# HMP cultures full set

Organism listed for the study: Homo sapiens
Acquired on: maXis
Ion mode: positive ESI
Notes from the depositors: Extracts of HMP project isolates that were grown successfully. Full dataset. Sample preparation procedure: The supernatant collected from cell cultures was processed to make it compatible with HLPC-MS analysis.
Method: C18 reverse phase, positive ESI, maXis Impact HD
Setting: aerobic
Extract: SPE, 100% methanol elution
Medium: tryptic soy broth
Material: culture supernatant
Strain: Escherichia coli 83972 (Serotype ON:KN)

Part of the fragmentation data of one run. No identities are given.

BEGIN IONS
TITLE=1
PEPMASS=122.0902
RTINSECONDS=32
78.0337 18
79.0445 33
80.0491 18
93.0619 16
94.0639 25
103.0459 25
103.9966 11
104.0492 28
105.0627 999
106.0636 24
122.0915 218
END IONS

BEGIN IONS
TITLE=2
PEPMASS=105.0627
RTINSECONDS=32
79.0457 258
95.9406 34
97.0062 73
103.0468 204
105.0631 999
END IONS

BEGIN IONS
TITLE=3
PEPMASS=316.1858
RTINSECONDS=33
84.0367 163
84.0707 95
86.0882 993
99.0464 107
118.0781 83
124.0308 83
127.0807 105
140.0646 91
145.0892 85
156.0768 85
157.1290 145
171.1092 532
183.1085 99
183.1432 137
185.1625 133
199.1056 256
201.1206 320
201.1462 75
203.0993 554
205.0794 570
211.1388 139
215.1342 999
216.1413 175
229.1158 552
244.0404 97
272.1690 99
275.1337 72
316.1830 759
END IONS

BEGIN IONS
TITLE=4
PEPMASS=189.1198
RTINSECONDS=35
86.0882 570
87.0907 66
114.0846 41
115.9918 38
132.0964 999
133.0970 79
141.9503 43
143.0861 43
143.1143 500
153.0853 40
164.9608 45
165.0029 34
171.1091 68
171.1421 66
172.1057 53
189.1196 465
END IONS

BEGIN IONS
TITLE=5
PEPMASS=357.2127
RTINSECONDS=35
84.0374 18
86.0875 64
101.0641 14
126.0477 12
130.0445 121
147.0708 219
148.0735 11
183.1453 104
185.1604 14
211.1406 146
213.1504 12
226.1148 11
227.1019 34
244.1263 999
245.1283 63
246.1311 13
340.1904 20
357.2125 385
END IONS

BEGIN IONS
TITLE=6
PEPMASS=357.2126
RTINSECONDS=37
84.0350 18
86.0882 90
98.0523 17
101.0595 11
130.0441 112
141.1001 10
147.0467 17
147.0715 257
148.0735 16
183.1463 102
185.1615 31
211.1415 124
212.1467 13
213.1558 24
227.1043 40
244.1275 999
245.1278 128
246.1308 13
357.2126 392
END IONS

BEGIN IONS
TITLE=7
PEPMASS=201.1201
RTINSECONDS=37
86.0880 332
87.0913 50
98.9744 20
106.0396 23
113.0998 23
114.0360 28
114.0830 60
116.0678 23
116.9498 16
122.0881 18
125.0539 16
127.0454 26
128.0992 81
141.0955 32
142.0969 12
153.0977 94
153.9967 10
154.0741 20
156.0971 40
159.9351 27
166.0432 22
166.0814 22
171.1075 29
173.1230 460
174.1307 29
183.1112 49
193.0009 24
201.1199 999
END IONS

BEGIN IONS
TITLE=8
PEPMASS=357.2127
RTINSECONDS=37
84.0361 22
86.0875 43
98.0536 12
101.0652 21
115.0802 14
126.0485 12
130.0437 102
147.0390 11
147.0702 270
148.0729 27
183.1460 85
184.1494 13
185.1624 38
211.1416 179
213.1544 32
227.1011 44
244.1269 999
245.1301 107
247.1264 11
340.1876 20
357.2127 447
END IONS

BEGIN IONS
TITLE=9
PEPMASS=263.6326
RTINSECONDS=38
75.0463 34
84.0362 999
85.0401 51
86.0884 316
90.0460 88
93.0371 36
96.0379 42
102.0480 73
110.0646 737
122.0598 31
138.0579 41
141.0589 116
143.1143 61
156.0736 38
157.1292 72
166.0580 46
169.0560 49
181.1038 39
199.1095 150
209.0997 37
210.1051 46
219.1083 42
227.1114 404
228.1109 44
234.1158 39
244.1604 35
245.1411 46
251.1471 37
END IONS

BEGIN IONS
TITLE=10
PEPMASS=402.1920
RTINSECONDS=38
84.0721 999
85.0760 160
86.0883 163
102.0479 632
112.1029 102
129.0963 260
130.0438 559
148.0525 784
157.0911 115
167.0742 136
185.0903 322
187.1022 252
215.1364 134
217.0760 107
227.0976 105
230.1472 105
235.0896 855
240.1277 129
241.1182 100
245.0739 144
258.1454 105
288.1371 110
332.1464 514
373.1735 283
384.6740 123
385.1776 129
393.1848 270
393.6894 121
END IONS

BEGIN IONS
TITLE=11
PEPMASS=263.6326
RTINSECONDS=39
84.0355 999
86.0879 450
87.0916 44
90.0482 54
93.0394 107
102.0471 69
110.0647 823
111.0583 43
136.0460 48
138.0577 74
141.0595 103
143.1107 66
144.0731 70
147.1111 42
157.1292 74
166.0536 46
169.0571 86
171.1019 96
199.1115 93
209.1024 108
219.1008 78
227.1111 591
228.1172 68
232.1217 57
244.1609 41
247.1022 42
251.1478 42
255.1356 56
END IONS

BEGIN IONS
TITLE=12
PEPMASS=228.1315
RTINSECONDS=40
85.0318 110
86.0890 24
96.0723 32
110.0526 10
113.1010 72
120.0652 10
128.9459 11
138.0812 15
141.0967 317
142.0984 19
159.1000 12
169.0936 72
171.1088 12
173.0132 10
181.0938 30
182.0912 16
183.0709 12
211.1048 999
211.2463 15
212.1089 79
228.1291 61
END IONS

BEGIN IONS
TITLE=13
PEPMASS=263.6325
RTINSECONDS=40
82.0511 110
84.0053 88
84.0345 777
84.0721 158
86.0855 183
93.0363 146
98.0523 85
101.0985 97
102.0477 125
110.0648 999
120.0735 146
121.9967 88
144.0704 265
148.0694 88
157.1293 186
202.0840 177
214.0639 125
215.1463 134
219.1101 600
227.1104 472
228.1146 165
230.0793 97
244.1582 100
247.1059 326
249.1109 125
251.0980 85
251.1393 113
252.0863 91
END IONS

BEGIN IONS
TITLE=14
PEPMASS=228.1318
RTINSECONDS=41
84.0741 21
85.0297 52
86.0882 66
87.0835 14
96.0761 16
98.9807 14
105.0664 12
113.0268 70
113.1000 120
114.1051 19
116.0637 56
131.9698 15
141.0962 284
142.0981 28
150.1178 11
154.0021 13
155.1122 12
169.0915 122
211.1040 999
212.1094 126
215.0693 17
228.1305 72
END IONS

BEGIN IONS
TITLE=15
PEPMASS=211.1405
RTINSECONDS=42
81.0674 45
84.0710 23
84.9520 62
85.0292 40
96.0722 107
98.0557 58
102.9586 36
113.0285 79
113.1002 83
114.0840 71
141.0929 47
145.0157 43
154.0631 77
155.0739 49
156.0737 36
165.0024 41
166.0791 43
166.9985 55
169.0910 38
170.9627 43
172.8942 34
176.0707 21
179.0045 26
190.9710 47
194.1208 49
195.0864 47
195.1118 41
211.1411 999
END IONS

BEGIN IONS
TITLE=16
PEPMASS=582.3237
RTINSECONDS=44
84.0355 22
84.0712 95
85.0739 13
129.0593 49
129.0963 470
130.0973 35
139.0815 12
181.1325 11
195.0698 18
195.1084 19
212.1002 17
215.1350 171
216.1377 20
224.0973 9
225.1197 10
226.1506 12
239.1456 20
240.0995 13
240.1296 94
241.1367 26
250.1182 13
254.1432 9
333.1576 13
343.2324 19
351.1630 21
368.1936 73
465.2452 17
582.3235 999
END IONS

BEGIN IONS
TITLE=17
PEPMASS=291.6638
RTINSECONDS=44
84.0356 850
84.0729 372
85.0409 127
85.0878 96
112.0266 93
129.0578 298
129.0957 999
139.0881 158
167.0798 143
177.0050 96
177.0952 81
181.1325 81
195.0762 99
199.0435 121
215.0824 127
215.1394 388
222.1313 81
223.1026 118
225.1428 109
236.1361 136
239.1477 109
240.1052 105
240.1383 118
259.1001 87
260.1474 298
280.0952 84
283.1515 208
284.1578 96
END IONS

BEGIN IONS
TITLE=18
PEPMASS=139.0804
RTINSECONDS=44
85.0651 14
93.0635 14
94.0557 13
96.0613 18
98.0506 9
103.9544 13
106.0498 14
106.9525 15
107.0503 10
108.0556 25
109.0684 140
110.0723 9
111.0890 17
113.9590 11
120.0596 35
121.0689 427
121.1357 9
122.0730 52
139.0807 999
END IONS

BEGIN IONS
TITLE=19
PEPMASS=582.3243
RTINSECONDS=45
84.0344 23
84.0724 59
129.0595 16
129.0958 299
130.0969 11
169.1284 6
195.1034 6
215.1356 63
216.1358 7
222.1257 7
225.1211 5
240.0925 11
240.1319 62
343.2309 24
351.1669 17
368.1894 55
369.1977 14
448.2156 5
465.2480 12
483.2657 7
564.3170 14
582.3246 999
END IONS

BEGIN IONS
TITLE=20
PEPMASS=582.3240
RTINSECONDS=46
84.0349 12
84.0717 77
101.1000 7
129.0589 22
129.0963 235
130.1010 12
167.0737 10
180.0755 8
195.0723 12
195.1106 8
215.1354 71
216.1397 9
222.1218 8
239.1485 6
240.0951 7
240.1331 34
241.1360 8
244.1659 5
254.1488 10
343.2293 21
351.1653 13
368.1905 28
369.1906 15
465.2362 6
466.2496 5
564.3187 11
582.3244 999
END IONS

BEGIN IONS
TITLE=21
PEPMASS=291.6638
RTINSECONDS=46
84.0348 677
84.0725 396
85.0390 91
86.0876 119
112.0145 74
116.0615 74
118.0777 184
129.0570 122
129.0958 999
130.0749 116
166.0859 91
191.1069 170
205.1320 153
206.0656 79
211.1011 88
214.1980 91
215.1353 311
219.0840 113
221.0904 88
240.1384 161
254.1474 139
258.0787 91
260.1443 91
260.1653 74
266.9455 82
269.1621 79
277.1087 79
283.1470 88
END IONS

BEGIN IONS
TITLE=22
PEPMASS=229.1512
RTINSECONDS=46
86.0891 999
108.0454 65
113.0894 71
116.0638 993
120.0722 59
128.0788 59
130.0483 65
134.9609 51
136.9490 48
137.0527 54
141.0973 71
156.0613 40
163.9364 68
172.0461 48
175.0271 59
181.9465 99
182.0553 65
183.1074 241
194.9859 102
201.0442 62
203.0182 105
211.1004 320
229.1490 668
END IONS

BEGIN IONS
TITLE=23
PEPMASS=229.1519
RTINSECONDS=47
83.9665 45
86.0878 999
87.0917 61
90.9413 47
113.0266 65
113.0988 99
116.0635 821
116.0895 81
117.0785 50
127.0535 88
137.0314 74
141.0955 220
142.0976 61
143.1116 54
168.0758 47
169.0996 171
181.0955 117
181.9461 137
182.9168 47
183.1082 500
184.1069 70
185.0084 59
186.9500 112
202.0721 65
205.9799 56
211.1039 785
212.1084 146
229.1503 391
END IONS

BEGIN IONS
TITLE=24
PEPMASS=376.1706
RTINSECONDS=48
84.0356 455
85.0444 55
86.0878 999
88.0323 81
102.0487 372
129.0576 64
132.0959 923
133.0986 87
139.0445 67
141.0945 55
155.0738 55
155.1143 79
173.0855 102
181.0536 170
199.0688 328
200.0723 72
201.1154 252
217.0783 229
227.0645 325
228.0683 63
229.1188 68
245.0741 285
247.1251 787
263.0952 100
294.1389 74
312.1486 93
358.1582 188
376.1761 108
END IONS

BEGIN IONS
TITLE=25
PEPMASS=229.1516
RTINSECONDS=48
84.0322 24
85.0319 85
86.0879 321
87.0938 30
113.0305 26
113.1001 50
116.0634 205
125.0615 30
141.0969 224
145.9189 25
148.0702 23
169.0882 152
170.0981 31
171.0995 25
181.0934 132
181.9467 60
181.9716 22
183.0531 34
183.1068 188
183.9005 23
184.1156 31
200.8534 24
211.1031 999
211.1463 31
212.1074 73
213.0809 40
216.0690 29
229.1527 251
END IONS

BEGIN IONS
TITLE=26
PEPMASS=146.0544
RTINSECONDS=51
90.0281 15
91.0459 95
92.0433 22
97.0209 23
98.0825 14
115.0342 25
116.0548 17
116.1371 9
117.0523 60
118.0580 677
119.0612 81
120.0652 15
122.0139 11
128.0596 14
133.0799 21
143.0003 18
144.0773 30
146.0546 999
END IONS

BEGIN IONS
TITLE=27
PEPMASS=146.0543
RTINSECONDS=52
81.0226 50
84.9567 27
91.0473 34
95.0494 62
99.0314 86
106.0024 36
115.9530 36
116.0499 34
116.9443 31
117.0506 326
118.0573 785
118.9385 33
119.0124 22
119.0612 39
122.0057 62
127.0283 60
128.0448 31
128.9408 26
134.0503 34
136.0427 19
144.0686 39
146.0548 999
END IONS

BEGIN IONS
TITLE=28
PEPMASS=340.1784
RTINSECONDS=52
84.0350 108
86.0883 199
101.0633 64
110.0639 999
111.0667 81
115.0791 105
129.0620 59
130.0438 166
147.0716 279
155.0861 283
158.0833 55
176.0835 60
186.0810 92
226.1205 52
227.0990 442
228.1057 93
244.1248 485
245.1298 104
248.1082 54
249.0975 154
253.1570 67
260.1073 168
266.1237 328
287.1237 57
288.1065 122
305.1380 164
306.1362 49
323.1428 296
END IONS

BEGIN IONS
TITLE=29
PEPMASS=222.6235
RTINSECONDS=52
84.0360 939
85.0442 180
86.0880 490
87.0474 97
113.9543 97
115.0783 601
115.0954 134
124.0301 116
126.0909 102
128.1039 102
130.0429 740
131.0450 180
132.0751 88
136.0899 102
141.9474 102
142.0432 88
144.0780 102
166.1159 204
167.0780 88
173.1224 999
174.1301 180
176.0940 97
177.1140 208
184.0960 254
199.1073 162
201.1171 389
203.0537 171
212.1004 111
END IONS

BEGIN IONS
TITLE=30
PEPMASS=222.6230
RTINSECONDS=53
84.0350 689
85.0364 51
86.0892 178
89.9319 76
102.0494 147
112.1084 84
115.0796 305
123.0310 61
129.1078 36
130.0436 999
131.0463 66
132.0738 64
138.1191 36
147.0708 89
158.8970 41
159.9671 64
170.9561 38
173.0981 61
173.1272 343
174.1255 112
177.1096 64
182.9757 56
184.0954 41
198.9449 43
199.1050 74
201.1107 140
206.1551 58
221.0725 43
END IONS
